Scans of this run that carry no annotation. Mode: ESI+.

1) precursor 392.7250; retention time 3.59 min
164.872 547
249.078 578
287.940 484
294.894 536
310.944 778
311.176 442
312.179 536
312.958 652
313.025 694
326.164 999

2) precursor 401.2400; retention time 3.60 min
89.061 709
133.089 461
283.252 278
283.270 999
320.887 442
327.217 370
327.382 204
362.695 196
376.930 215
382.220 223

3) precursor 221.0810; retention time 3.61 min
56.944 44
95.972 43
96.960 58
97.969 999
100.933 46
113.963 156
137.963 51
137.993 41
141.960 363
142.962 66

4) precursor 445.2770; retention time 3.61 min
73.030 356
87.045 191
89.061 999
90.064 131
102.068 155
133.086 859
177.113 314
268.190 80
283.161 166
345.108 86

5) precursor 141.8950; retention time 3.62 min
60.988 162
99.045 19
102.014 999
103.020 26
103.957 476
115.055 16
120.017 24
120.027 61
127.018 32
127.055 27

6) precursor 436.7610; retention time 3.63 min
87.047 313
103.039 447
133.087 433
177.110 419
249.122 316
329.927 295
331.101 425
355.246 999
396.269 996
396.286 382

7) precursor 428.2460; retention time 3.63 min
89.062 232
103.041 169
133.084 169
309.279 237
311.301 999
312.297 133
329.925 187
339.019 243
341.256 428
352.983 406

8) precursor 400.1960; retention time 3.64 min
133.086 118
277.907 172
283.262 999
319.143 123
324.203 136
341.011 215
357.098 120
359.207 105
360.202 131
382.218 123

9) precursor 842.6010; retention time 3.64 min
133.091 793
308.286 456
399.252 521
472.275 489
485.103 608
572.097 586
582.188 554
671.681 500
679.823 456
684.448 999

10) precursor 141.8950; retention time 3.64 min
60.989 164
81.948 19
102.013 999
103.956 428
104.028 24
104.046 28
115.065 67
120.026 100
121.030 18
124.056 18

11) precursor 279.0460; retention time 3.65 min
176.998 169
180.963 81
201.046 888
202.053 85
220.987 999
221.988 233
222.957 185
222.970 221
237.018 107
238.995 391

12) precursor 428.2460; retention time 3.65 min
202.918 207
311.296 999
312.286 143
316.974 159
345.015 128
386.239 165
387.111 159
388.039 152
390.154 143
428.248 232

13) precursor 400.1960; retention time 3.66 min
212.042 235
269.064 145
274.838 148
283.248 151
283.268 999
317.069 213
320.975 188
333.032 203
342.022 140
361.049 165

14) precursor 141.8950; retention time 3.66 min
60.987 204
62.931 30
102.014 999
102.047 11
103.014 12
103.957 860
120.026 73
121.962 13
123.966 17
129.010 22

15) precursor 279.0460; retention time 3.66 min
89.059 48
176.997 128
193.048 50
201.047 999
202.046 110
202.058 48
220.986 425
221.994 64
222.966 194
238.998 92

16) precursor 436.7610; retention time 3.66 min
216.005 141
297.195 153
335.010 169
355.240 999
376.889 169
396.270 993
397.275 185
397.332 278
399.262 141
414.308 264

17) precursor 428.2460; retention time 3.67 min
269.038 131
289.327 238
291.120 122
311.293 999
312.307 203
329.001 144
343.009 116
347.169 262
386.239 500
414.292 138

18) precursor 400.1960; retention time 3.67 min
282.079 163
283.263 999
290.929 515
298.018 252
319.038 252
320.890 183
330.015 180
359.333 235
361.056 136
382.227 136

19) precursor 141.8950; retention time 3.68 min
60.987 345
62.936 29
99.957 17
102.014 999
103.019 37
103.957 589
104.006 98
104.056 29
104.955 19
120.023 44

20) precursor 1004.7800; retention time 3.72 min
89.054 175
133.089 172
558.605 245
636.386 999
642.947 321
684.940 341
755.228 232
826.688 291
867.688 215
936.973 182

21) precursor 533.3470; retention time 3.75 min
89.061 999
133.085 637
134.086 498
145.024 278
177.106 742
263.113 351
339.798 435
421.462 286
495.242 390
516.340 303

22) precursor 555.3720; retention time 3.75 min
69.036 66
73.030 321
87.045 228
89.061 999
102.068 155
117.091 61
124.079 119
133.086 982
177.113 441
265.167 84

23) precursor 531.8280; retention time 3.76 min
89.059 999
133.084 212
177.110 454
177.118 234
219.130 415
248.945 235
373.798 282
425.234 325
497.918 359
517.284 556

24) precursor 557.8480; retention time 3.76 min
73.031 377
87.043 422
89.059 407
119.088 422
133.085 999
177.112 582
313.949 306
388.792 261
413.091 239
486.377 265

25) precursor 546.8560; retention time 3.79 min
87.045 400
95.051 407
103.040 999
113.057 356
124.088 431
129.056 483
133.088 363
299.261 419
380.937 337
531.512 246

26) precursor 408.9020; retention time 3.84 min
169.056 118
230.116 173
297.160 407
325.195 330
327.207 843
345.223 286
368.228 999
368.246 683
369.234 166
371.247 362

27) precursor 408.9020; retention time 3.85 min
252.066 238
305.860 172
307.196 165
324.150 117
327.212 999
345.211 176
346.230 176
368.237 943
369.247 238
374.983 184

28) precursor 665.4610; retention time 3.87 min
87.045 196
89.061 597
102.068 179
103.040 119
133.086 999
177.112 346
415.251 110
466.810 99
556.954 88
588.854 103

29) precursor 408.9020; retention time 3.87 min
303.053 117
327.210 757
328.965 113
338.160 175
350.885 185
356.939 161
368.237 999
368.271 140
369.237 230
371.008 170

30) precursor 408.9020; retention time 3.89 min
217.861 258
321.128 134
325.193 313
327.208 721
350.871 164
368.225 393
368.241 999
369.020 148
369.235 294
369.279 135

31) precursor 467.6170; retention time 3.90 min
73.031 157
87.044 183
89.061 650
124.080 244
131.071 149
133.086 999
151.099 338
155.069 234
173.078 183
433.208 289

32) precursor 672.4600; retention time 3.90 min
89.060 999
103.035 319
103.044 235
117.096 185
129.048 172
133.088 583
498.162 218
545.077 229
545.704 513
570.352 266

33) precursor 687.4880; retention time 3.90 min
87.043 266
133.084 999
181.040 391
355.064 261
439.859 500
575.004 378
597.039 437
634.378 248
647.999 437
671.374 414

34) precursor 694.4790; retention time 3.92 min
89.060 999
99.045 179
103.035 205
133.086 279
413.105 263
499.905 234
594.708 181
600.905 155
624.105 152
679.404 152

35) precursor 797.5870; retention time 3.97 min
73.029 134
89.061 999
95.056 160
124.083 116
133.080 334
133.089 333
473.148 236
513.282 125
561.997 113
656.517 111

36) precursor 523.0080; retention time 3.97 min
73.030 275
89.059 654
102.072 218
133.081 330
133.089 439
173.925 209
352.156 999
372.047 221
437.324 229
464.011 251

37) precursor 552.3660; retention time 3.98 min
73.028 123
87.043 294
88.051 69
89.062 614
102.068 93
124.082 194
133.087 999
134.091 95
177.114 369
547.324 86

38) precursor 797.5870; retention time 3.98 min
89.061 999
177.109 547
183.082 202
371.223 180
379.130 209
559.157 605
574.153 308
583.079 180
688.424 165
733.057 191

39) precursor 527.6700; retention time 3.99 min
89.060 267
113.064 245
133.083 999
145.051 267
147.061 359
302.796 346
314.994 262
363.893 341
445.168 335
484.995 385

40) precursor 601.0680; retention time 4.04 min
73.030 241
87.044 302
89.061 999
103.038 641
117.093 135
131.072 176
133.086 898
177.112 474
339.206 149
371.232 169

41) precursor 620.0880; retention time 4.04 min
73.030 280
87.043 192
89.058 999
89.066 367
133.089 811
159.106 216
177.113 352
327.153 453
442.106 177
467.194 177

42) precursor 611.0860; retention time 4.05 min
73.030 206
87.046 242
89.059 999
133.086 477
177.115 315
266.993 194
355.068 453
440.911 166
481.128 213
504.965 215

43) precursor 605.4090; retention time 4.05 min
55.053 231
73.031 347
89.060 999
99.049 964
131.068 239
133.090 244
191.212 248
229.114 244
311.846 549
434.849 223

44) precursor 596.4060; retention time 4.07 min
210.937 205
310.016 310
389.179 223
473.374 999
481.269 161
491.927 267
494.059 276
506.084 205
507.254 189
522.927 171

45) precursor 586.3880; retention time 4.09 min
89.061 63
117.057 62
264.201 999
309.150 69
424.434 49
429.114 101
440.976 71
468.027 57
487.935 89
528.888 50

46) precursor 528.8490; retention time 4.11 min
73.030 628
87.045 289
89.062 906
102.066 272
103.043 338
133.088 999
405.853 264
426.909 245
442.950 281
491.269 268

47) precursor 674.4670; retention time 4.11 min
87.043 248
89.062 999
133.085 459
133.093 309
336.913 236
499.383 203
511.861 323
521.864 224
527.307 323
558.341 232

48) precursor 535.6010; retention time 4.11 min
87.038 274
87.047 430
89.059 737
133.087 999
239.180 285
281.051 618
361.847 519
411.191 300
460.856 257
477.909 452

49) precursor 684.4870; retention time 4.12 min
87.043 270
89.061 311
149.043 291
341.018 999
342.020 413
343.015 307
355.061 332
357.066 270
429.088 847
552.100 528

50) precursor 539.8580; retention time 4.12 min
89.061 539
124.082 398
129.054 198
133.087 999
177.114 337
242.922 190
253.096 206
367.191 195
376.865 195
441.817 205

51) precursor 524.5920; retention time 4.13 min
89.061 715
103.043 999
219.082 315
273.005 240
283.251 261
420.908 261
437.831 270
443.175 311
462.954 253
468.498 253

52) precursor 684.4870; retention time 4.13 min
123.117 204
133.088 603
221.085 255
341.022 999
342.018 290
355.063 591
411.311 262
429.089 500
430.951 271
552.251 215

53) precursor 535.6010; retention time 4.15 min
73.028 999
146.103 531
281.057 574
359.888 553
368.079 733
386.884 531
413.799 599
413.817 569
478.862 691
501.256 531

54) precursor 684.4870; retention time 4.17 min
73.032 295
89.062 917
171.062 415
221.082 866
266.997 290
341.017 999
355.064 524
356.065 263
429.088 310
499.929 364

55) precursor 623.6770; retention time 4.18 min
87.047 206
89.061 726
133.085 999
353.172 243
435.157 150
450.184 206
508.772 240
513.276 150
525.902 150
543.032 306

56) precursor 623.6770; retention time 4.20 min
73.029 272
103.041 210
133.088 623
177.098 234
389.981 999
405.185 237
408.831 183
543.032 311
545.093 202
565.149 972

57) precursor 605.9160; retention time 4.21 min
89.063 468
365.978 224
406.093 282
440.020 999
446.406 211
524.571 166
526.960 180
546.307 194
547.226 265
564.909 228

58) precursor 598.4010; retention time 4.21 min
131.075 413
347.969 390
355.802 697
358.051 691
423.748 460
434.802 372
443.217 999
482.060 490
504.898 443
551.134 455

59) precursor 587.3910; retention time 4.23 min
67.053 268
89.062 247
133.089 434
222.950 313
329.027 999
424.766 349
444.471 215
449.009 256
454.927 280
542.747 248

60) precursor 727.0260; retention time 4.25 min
73.029 216
89.061 723
133.088 999
138.040 272
177.112 399
342.017 230
366.991 264
441.303 356
573.828 191
694.195 227

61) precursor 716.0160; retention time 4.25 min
89.061 999
91.061 196
102.070 296
124.081 385
133.086 681
177.114 604
428.001 433
469.662 207
532.245 222
603.826 418

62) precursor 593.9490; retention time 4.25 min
73.029 238
87.046 233
89.063 817
102.069 437
133.084 999
160.910 184
177.111 376
542.258 170
547.333 193
554.142 190

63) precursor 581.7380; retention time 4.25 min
89.062 999
133.081 292
133.089 787
138.032 250
177.110 889
195.079 526
447.961 259
496.979 272
502.102 440
507.029 295

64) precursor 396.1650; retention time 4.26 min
73.031 454
111.045 540
155.072 999
156.074 87
203.005 47
217.104 120
217.116 50
227.091 129
280.854 74
289.132 267

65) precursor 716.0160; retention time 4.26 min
133.088 290
155.098 473
443.971 218
461.858 999
517.515 206
559.976 350
564.756 206
671.126 201
671.904 230
698.282 358

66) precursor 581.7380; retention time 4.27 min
87.041 532
103.046 579
131.067 448
133.087 999
325.326 439
361.845 831
411.075 747
431.060 448
540.083 523
545.329 644

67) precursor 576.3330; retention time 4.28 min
217.112 309
281.099 999
282.107 236
326.213 271
409.145 316
453.178 636
454.180 400
489.988 347
514.866 278
535.418 375

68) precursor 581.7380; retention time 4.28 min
116.023 816
161.102 512
241.035 829
331.877 536
348.894 670
478.387 670
484.991 755
523.242 999
523.952 597
565.580 853

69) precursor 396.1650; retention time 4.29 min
73.030 279
111.046 275
155.071 999
254.871 271
272.917 296
285.164 275
290.142 267
309.936 271
354.023 356
355.101 271

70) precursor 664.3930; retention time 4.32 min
89.061 416
103.044 256
124.078 248
133.088 999
155.105 265
157.078 269
177.115 427
566.409 312
585.091 730
607.376 273

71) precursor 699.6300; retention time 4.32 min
73.030 999
80.057 332
87.046 584
89.059 581
102.068 273
133.088 932
177.111 227
355.054 276
407.244 230
556.859 273

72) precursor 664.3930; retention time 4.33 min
89.061 319
124.081 578
133.084 999
146.091 438
207.219 370
332.995 600
481.834 331
495.260 460
496.276 511
552.331 365

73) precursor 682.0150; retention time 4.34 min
89.064 374
341.014 999
341.036 444
342.024 290
355.073 489
429.084 463
602.315 277
603.930 384
605.349 273
665.370 295

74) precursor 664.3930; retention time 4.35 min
73.030 879
89.061 999
133.089 995
221.143 387
326.226 616
427.483 537
494.949 337
495.262 416
512.093 416
551.333 603

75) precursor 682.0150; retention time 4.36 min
89.062 692
124.084 269
133.087 999
177.114 587
341.015 587
355.069 253
429.087 542
430.089 223
597.192 286
605.857 299

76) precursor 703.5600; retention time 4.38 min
87.046 271
89.062 999
119.038 234
133.088 639
177.114 211
217.064 381
354.973 210
551.692 315
612.518 230
671.243 225

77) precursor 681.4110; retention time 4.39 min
89.063 631
133.083 251
177.111 323
341.017 520
355.062 492
429.091 999
444.750 348
479.465 253
581.097 432
586.849 224

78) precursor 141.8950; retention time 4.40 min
60.987 223
62.935 24
79.006 78
100.960 19
102.014 999
103.957 523
104.021 16
104.073 26
120.024 77
121.967 94

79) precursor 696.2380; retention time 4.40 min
87.041 210
89.061 402
171.111 230
221.135 337
237.182 168
311.294 999
425.327 257
440.905 210
611.632 174
652.599 325

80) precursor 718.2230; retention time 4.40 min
89.061 494
113.068 873
133.085 999
153.110 484
242.091 789
309.289 536
461.724 484
523.229 558
614.008 683
662.986 589

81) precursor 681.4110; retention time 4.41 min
73.031 268
89.061 999
124.161 221
133.086 575
177.114 386
341.019 640
429.091 289
452.423 200
482.428 200
515.319 253

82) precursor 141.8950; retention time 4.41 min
60.987 129
62.929 123
99.963 18
102.014 999
102.036 34
102.112 31
103.021 52
103.956 635
120.026 57
122.024 22

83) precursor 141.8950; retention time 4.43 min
60.986 137
62.929 23
98.096 24
102.015 999
103.956 585
104.011 28

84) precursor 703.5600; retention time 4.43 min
73.027 272
73.035 266
89.062 999
133.086 479
177.118 192
190.123 359
341.017 349
472.336 251
511.050 420
648.925 267

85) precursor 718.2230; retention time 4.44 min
87.049 411
89.062 531
133.088 999
205.148 279
228.127 440
336.319 434
509.115 354
657.024 268
660.098 371
687.873 297

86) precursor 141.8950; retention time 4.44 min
60.987 145
99.957 12
102.013 999
102.962 20
103.956 431
120.026 31
121.025 33
121.972 11

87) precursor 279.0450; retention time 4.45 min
58.898 69
124.907 90
132.018 106
177.090 64
181.155 68
186.930 66
201.047 999
202.049 81
229.128 97
273.713 138

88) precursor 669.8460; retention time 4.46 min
73.028 230
89.061 324
133.086 379
177.118 336
283.262 999
284.264 225
284.281 312
311.296 610
427.300 184
527.862 177

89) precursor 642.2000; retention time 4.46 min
87.047 346
89.058 373
133.086 999
283.271 306
411.139 323
416.876 212
436.220 306
447.890 212
505.694 300
601.269 305

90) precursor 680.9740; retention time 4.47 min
89.060 909
133.083 774
177.112 544
341.016 905
355.071 999
429.091 335
475.826 345
537.489 324
557.134 429
647.622 466

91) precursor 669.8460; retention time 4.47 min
87.046 376
89.061 861
133.088 466
260.074 244
283.266 999
284.266 215
311.294 632
397.292 201
481.258 204
652.003 207

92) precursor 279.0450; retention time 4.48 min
153.914 118
154.903 58
198.904 52
201.047 999
202.052 104
213.885 125
256.145 60
260.241 52
266.102 51

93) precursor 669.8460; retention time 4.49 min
75.038 396
133.087 846
177.114 463
261.224 437
283.259 829
311.292 999
312.297 973
542.889 383
588.556 504
593.271 455

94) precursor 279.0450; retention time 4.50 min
198.009 51
201.047 999
202.046 86
233.072 46
245.226 53
261.039 52

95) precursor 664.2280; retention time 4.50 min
89.062 682
117.093 168
133.086 999
177.114 245
309.277 292
311.293 330
327.210 302
495.254 208
566.438 212
609.846 353

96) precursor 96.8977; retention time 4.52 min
94.637 999

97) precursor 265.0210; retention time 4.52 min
160.963 575
162.065 214
178.977 250
179.078 205
182.794 192
197.099 232
204.951 999
204.965 240
222.963 501
225.038 183

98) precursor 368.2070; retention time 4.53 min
247.111 101
268.975 131
280.980 125
287.051 131
326.342 108
327.077 999
327.350 120
328.269 113
328.971 214
355.063 144

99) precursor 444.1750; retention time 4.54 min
80.052 446
236.077 597
238.905 501
255.011 508
311.300 446
318.785 425
326.879 446
403.245 999
403.980 541
406.046 484

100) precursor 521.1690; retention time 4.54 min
133.089 400
184.078 394
261.086 392
288.869 684
366.965 484
387.951 392
443.078 386
443.111 380
444.920 999
514.075 661

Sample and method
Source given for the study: Lecanicillium psalliotae
Acquired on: Xevo TQ MS
Study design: Pure cultures of the hyperparasitic fungus Lecanicillium psalliotae were grown on different solid substrates (oats, brown rice, white rice, coffee) to compare their metabolite profiles. Runs include blanks and a pooled QC.
Strain: H35
Dataset: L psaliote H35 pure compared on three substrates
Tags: Hyperparasite fungi
